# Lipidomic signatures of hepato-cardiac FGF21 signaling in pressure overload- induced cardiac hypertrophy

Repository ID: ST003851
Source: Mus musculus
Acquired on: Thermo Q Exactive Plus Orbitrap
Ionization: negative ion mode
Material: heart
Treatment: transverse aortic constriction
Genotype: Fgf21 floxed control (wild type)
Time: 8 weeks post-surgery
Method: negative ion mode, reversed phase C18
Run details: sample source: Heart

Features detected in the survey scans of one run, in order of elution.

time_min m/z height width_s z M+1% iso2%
5.74 248.8256 2.5e5 11 - - -
5.74 333.8564 2.2e5 11 - - -
5.74 258.9007 1.8e5 12 - - -
5.74 198.9034 1.7e5 10 - - -
5.74 217.8775 1.3e5 10 - - -
5.74 216.8531 1.1e5 15 - - -
5.74 177.8588 1.1e5 14 - - -
5.74 227.9065 9.4e4 11 - - -
5.74 359.8461 6.6e4 14 - - -
5.74 228.9051 6.4e4 14 - - -
5.74 182.8555 6.0e4 13 - - -
5.74 302.8652 5.9e4 11 - - -
5.74 601.0302 5.7e4 12 - - -
5.76 245.8945 3.1e5 12 - - -
5.76 847.5347 2.3e5 7 1 47 -
5.76 335.8566 1.4e5 11 - - -
5.76 861.5882 1.2e5 11 - - -
5.76 212.9101 1.1e5 14 - - -
5.76 791.5320 8.6e4 7 - - -
5.76 240.9111 6.3e4 12 - - -
5.78 820.5506 2.6e5 5 1 49 -
5.78 866.5924 1.1e5 9 1 51 -
5.78 937.4533 6.7e4 6 - - -
5.79 368.9995 7.7e4 24 - - -
5.79 461.0431 7.3e4 5 - - -
5.80 902.5927 1.3e5 7 1 86 -
5.80 341.8575 1.0e5 3 - - -
5.80 163.9123 5.9e4 3 - - -
5.82 419.0328 7.5e4 35 - - -
5.82 356.9991 6.3e4 20 - - -
5.82 569.0242 6.1e4 11 - - -
5.83 206.9415 2.7e5 50 - - -
5.83 733.5026 1.6e5 13 - - -
5.83 709.6467 1.2e5 12 - - -
5.83 351.0088 1.0e5 72 - - -
5.83 231.0044 8.1e4 15 - - -
5.83 257.0049 7.5e4 66 - - -
5.83 547.0581 6.6e4 19 - - -
5.83 597.0549 6.2e4 18 - - -
5.85 999.4908 2.8e5 18 1 67 25
5.85 203.9400 2.5e5 39 - - -
5.85 687.5460 1.8e5 8 1 61 -
5.85 729.4713 1.4e5 4 - - -
5.85 437.0231 9.7e4 17 - - -
5.85 180.8892 9.0e4 14 - - -
5.88 163.8863 3.4e5 16 - - -
5.88 218.8770 3.4e5 9 - - -
5.88 160.8849 3.1e5 14 - - -
5.88 233.9301 1.2e5 20 - - -
5.88 365.0245 1.2e5 12 - - -
5.88 152.9955 1.0e5 12 - - -
5.88 207.0041 9.9e4 20 - - -
5.88 834.5670 8.7e4 11 - - -
5.88 641.0442 6.9e4 11 - - -
5.89 216.8787 3.9e5 9 - - -
5.89 157.8839 2.7e5 17 - - -
5.89 178.8870 2.2e5 11 - - -
5.89 258.0073 1.8e5 10 - - -
5.89 176.8863 1.6e5 12 - - -
5.89 236.9298 1.4e5 49 - - -
5.89 797.5339 1.3e5 6 - - -
5.89 235.1081 1.2e5 9 - - -
5.89 355.0201 1.2e5 87 - - -
5.89 262.9949 1.1e5 53 - - -
5.89 180.9882 9.9e4 57 - - -
5.89 333.0182 9.9e4 17 - - -
5.89 273.0167 9.9e4 30 - - -
5.89 174.8867 9.8e4 12 - - -
5.89 469.0294 9.6e4 31 - - -
5.89 675.0469 7.6e4 23 - - -
5.89 483.0455 6.4e4 19 - - -
5.89 178.9765 6.1e4 15 - - -
5.91 712.4930 3.0e5 9 1 46 -
5.91 746.6144 2.5e5 11 - - -
5.91 224.8795 2.5e5 17 - - -
5.91 221.8780 2.2e5 16 - - -
5.91 687.5335 1.7e5 9 - - -
5.91 172.8884 1.2e5 11 - - -
5.91 415.0211 1.2e5 17 - - -
5.91 291.0070 1.1e5 12 - - -
5.91 255.2326 1.1e5 9 - - -
5.91 479.0334 1.0e5 15 - - -
5.91 397.0314 9.8e4 9 - - -
5.91 764.5557 8.9e4 10 - - -
5.91 579.0277 8.0e4 24 - - -
5.91 387.0270 7.8e4 46 - - -
5.91 207.0063 7.8e4 9 - - -
5.91 206.9718 6.1e4 37 - - -
5.93 947.3936 3.1e5 4 - - -
5.93 835.5329 2.6e5 7 - - -
5.93 161.8882 1.6e5 13 - - -
5.93 916.3899 1.6e5 6 - - -
5.93 243.0772 1.5e5 27 - - -
5.93 175.8875 1.4e5 19 - - -
5.93 732.4975 1.3e5 6 - - -
5.93 163.8881 1.3e5 12 - - -
5.93 174.0759 1.3e5 10 - - -
5.93 180.9723 1.1e5 18 - - -
5.93 226.9941 1.0e5 85 - - -
5.93 202.9928 9.4e4 27 - - -
5.93 274.0024 9.4e4 5 - - -
5.93 245.0038 9.1e4 18 - - -
5.93 253.1192 8.4e4 15 - - -
5.93 201.0871 8.1e4 5 - - -
5.93 820.5139 7.4e4 9 - - -
5.93 212.8486 6.5e4 5 - - -
5.96 948.3935 3.7e5 5 - - -
5.96 150.8882 2.9e5 6 - - -
5.96 164.8878 2.5e5 10 - - -
5.96 162.8870 2.0e5 6 - - -
5.96 215.0090 1.9e5 94 - - -
5.96 174.8597 1.4e5 6 - - -
5.96 158.8891 1.4e5 12 - - -
5.96 166.8898 1.3e5 10 - - -
5.96 358.9977 7.0e4 11 - - -
5.97 762.6007 3.1e5 16 - - -
5.97 919.4423 2.8e5 5 1 72 -
5.97 473.2825 2.5e5 32 - - -
5.97 918.5483 1.7e5 15 1 67 -
5.97 746.6058 1.5e5 11 - - -
5.97 192.9884 1.0e5 62 - - -
5.97 459.0275 7.5e4 5 - - -
5.97 204.9885 7.4e4 81 - - -
5.97 369.0360 7.1e4 11 - - -
5.97 742.6322 7.0e4 19 - - -
5.99 497.0243 1.0e5 6 - - -
5.99 209.0032 8.0e4 12 - - -
5.99 431.0158 7.3e4 9 - - -
5.99 381.0196 7.3e4 20 - - -
5.99 543.0465 7.0e4 14 - - -
6.00 192.8894 2.8e5 16 - - -
6.00 998.4914 1.9e5 19 - - -
6.00 246.9997 9.9e4 52 - - -
6.00 188.9970 9.2e4 67 - - -
6.00 308.9977 7.8e4 13 - - -
6.00 399.0267 5.8e4 4 - - -
6.01 214.9929 8.7e4 19 - - -
6.01 641.0246 6.4e4 11 - - -
6.02 200.9391 2.5e5 14 - - -
6.02 447.0275 1.1e5 27 - - -
6.02 529.0303 9.1e4 13 - - -
6.02 816.5688 8.8e4 8 - - -
6.02 383.0153 8.7e4 22 - - -
6.02 822.5667 8.6e4 7 - - -
6.02 465.0179 8.0e4 18 - - -
6.02 238.9318 6.2e4 8 - - -
6.02 321.0178 5.8e4 16 - - -
6.03 342.8554 1.0e5 10 - - -
6.03 726.6459 1.0e5 11 - - -
6.03 371.0151 8.5e4 20 - - -
6.03 341.8575 8.1e4 9 - - -
6.03 423.0080 6.6e4 14 - - -
6.05 279.1714 9.4e4 21 - - -
6.05 234.9290 8.9e4 9 - - -
6.05 720.4978 7.4e4 6 - - -
6.06 815.5644 3.8e5 11 - - -
6.06 800.5455 7.2e4 12 - - -
6.06 838.5609 6.9e4 13 - - -
6.06 1024.5071 5.7e4 7 - - -
6.07 161.8843 4.0e5 11 - - -
6.07 389.0060 6.4e4 12 - - -
6.09 1025.5070 1.3e5 8 1 64 -
6.09 990.5543 9.8e4 7 - - -
6.09 230.9311 8.3e4 11 - - -
6.09 161.8882 8.1e4 15 - - -
6.09 284.9968 6.1e4 16 - - -
6.10 816.5546 9.2e4 7 - - -
6.10 156.0653 6.9e4 15 - - -
6.10 501.0362 6.7e4 20 - - -
6.10 245.0040 6.2e4 17 - - -
6.10 559.0218 6.1e4 10 - - -
6.10 177.8878 6.0e4 12 - - -
6.10 944.5634 5.8e4 8 - - -
6.11 874.5608 1.2e5 17 1 75 -
6.11 893.5670 1.0e5 8 1 54 -
6.11 866.5475 8.1e4 7 - - -
6.11 193.9257 7.9e4 18 - - -
6.11 760.5583 6.8e4 5 - - -
6.11 235.1447 6.3e4 21 - - -
6.11 547.0584 5.7e4 11 - - -
6.12 843.5929 3.7e5 24 1 59 21
6.12 838.5406 1.7e5 10 1 51 -
6.12 178.8572 1.6e5 4 - - -
6.12 750.5089 1.1e5 7 1 45 -
6.12 166.0861 6.9e4 18 - - -
6.14 859.5876 3.7e5 22 1 73 -
6.14 186.1124 1.4e5 20 - - -
6.14 822.5300 7.7e4 14 - - -
6.15 243.8239 2.0e5 10 - - -
6.15 199.8501 1.3e5 9 - - -
6.15 245.8241 1.2e5 10 - - -
6.15 258.9007 1.1e5 9 - - -
6.15 334.8552 1.1e5 13 - - -
6.15 176.8579 1.1e5 4 - - -
6.17 246.8235 3.1e5 10 - - -
6.17 242.9055 2.4e5 9 - - -
6.17 244.8227 1.7e5 10 - - -
6.17 336.8561 1.4e5 9 - - -
6.17 210.8476 1.4e5 4 - - -
6.17 242.8231 1.4e5 10 - - -
